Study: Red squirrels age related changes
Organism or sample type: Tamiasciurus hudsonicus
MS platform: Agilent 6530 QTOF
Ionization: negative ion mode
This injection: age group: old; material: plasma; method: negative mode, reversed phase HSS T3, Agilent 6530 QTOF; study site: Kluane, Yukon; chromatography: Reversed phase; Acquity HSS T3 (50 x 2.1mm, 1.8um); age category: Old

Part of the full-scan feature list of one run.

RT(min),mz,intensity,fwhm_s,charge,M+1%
21.65,452.282,1.5e3,4,-,-
21.65,762.528,2.9e3,4,1,45
21.66,525.341,3.6e3,4,1,48
21.66,455.245,1.7e3,8,-,-
21.67,353.187,3.1e3,4,-,-
21.67,475.292,2.6e3,5,1,29
21.68,586.315,3.9e3,3,1,33
21.68,299.223,3.0e3,4,-,-
21.69,271.227,8.7e3,4,1,20
21.70,431.278,4.4e3,6,1,33
21.70,317.213,4.0e3,5,1,24
21.70,335.221,3.8e3,5,-,-
21.70,461.255,2.7e3,4,1,34
21.70,409.225,1.6e3,3,-,-
21.70,393.150,1.5e3,4,-,-
21.70,331.209,5.5e3,5,-,-
21.70,812.543,4.4e3,4,1,54
21.70,502.292,3.1e3,3,-,-
21.70,394.146,2.2e3,5,-,-
21.70,375.237,1.7e3,4,-,-
21.70,411.148,1.5e3,2,-,-
21.71,347.201,4.6e3,4,-,-
21.71,634.245,4.2e3,4,-,-
21.71,620.275,3.5e3,4,1,36
21.71,648.262,2.9e3,3,1,45
21.71,698.292,2.5e3,5,-,-
21.71,395.165,2.3e3,5,-,-
21.71,343.228,1.6e3,4,-,-
21.71,782.462,1.6e3,4,1,58
21.71,498.265,1.5e3,4,-,-
21.72,794.461,8.8e3,3,1,46
21.72,359.223,4.2e3,5,1,25
21.72,481.282,3.8e3,3,-,-
21.72,850.520,3.2e3,3,1,65
21.72,269.211,3.0e3,5,1,24
21.72,577.279,2.1e3,3,-,-
21.72,804.542,2.1e3,3,1,45
21.72,257.211,1.5e3,5,-,-
21.73,335.105,6.2e3,4,1,18
21.73,528.287,4.7e3,5,-,-
21.73,578.270,1.7e3,3,-,-
21.73,770.459,1.6e3,3,-,-
21.73,433.287,1.6e3,5,-,-
21.74,233.154,2.0e3,5,-,-
21.74,606.308,1.7e3,5,-,-
21.74,376.202,1.7e3,8,-,-
21.75,401.231,4.3e3,3,1,31
21.75,132.942,1.5e3,23,-,-
21.75,128.950,1.8e3,28,-,-
21.76,134.893,3.7e3,124,-,-
21.76,571.420,2.7e3,3,1,31
21.76,381.259,2.6e3,11,-,-
21.78,299.223,8.9e3,2,1,21
21.78,477.253,5.2e3,4,-,-
21.78,187.133,3.4e3,4,-,-
21.78,305.177,3.3e3,3,1,18
21.78,407.277,2.3e3,6,1,29
21.79,553.410,7.3e3,3,1,38
21.79,298.157,3.3e3,19,-,-
21.79,395.157,2.2e3,3,-,-
21.79,431.293,1.8e3,8,-,-
21.79,424.155,1.6e3,3,-,-
21.79,465.297,1.6e3,5,-,-
21.80,144.923,8.8e3,37,1,19
21.80,377.271,6.6e3,16,-,-
21.80,427.261,4.4e3,3,-,-
21.80,459.273,2.8e3,4,-,-
21.80,437.289,2.6e3,3,1,36
21.80,396.215,1.8e3,4,-,-
21.82,405.270,3.1e3,5,-,-
21.82,469.315,2.7e3,5,1,31
21.82,479.330,2.1e3,4,-,-
21.83,355.203,7.3e3,3,1,25
21.83,555.426,5.8e3,4,1,35
21.83,576.290,4.1e3,3,-,-
21.83,257.129,2.7e3,3,-,-
21.83,446.229,2.2e3,3,-,-
21.83,455.253,1.9e3,5,-,-
21.83,623.379,1.9e3,4,-,-
21.83,654.309,1.8e3,2,-,-
21.83,588.330,1.8e3,3,-,-
21.84,299.097,1.0e4,3,1,32
21.84,318.069,8.7e3,3,1,29
21.84,550.315,6.8e3,3,1,40
21.84,335.146,3.4e3,3,-,-
21.84,433.222,3.4e3,4,-,-
21.84,519.401,3.0e3,4,1,35
21.84,367.243,2.5e3,13,-,-
21.84,416.141,2.2e3,5,-,-
21.84,838.558,2.0e3,3,-,-
21.84,423.187,1.7e3,3,-,-
21.84,484.292,1.7e3,5,-,-
21.85,245.175,5.2e3,3,-,-
21.85,380.168,4.9e3,4,-,-
21.85,421.329,3.9e3,3,-,-
21.85,617.474,2.4e3,4,1,55
21.85,329.126,2.3e3,5,-,-
21.85,688.262,2.0e3,5,-,-
21.85,854.552,2.0e3,3,1,67
21.85,399.347,1.8e3,3,-,-
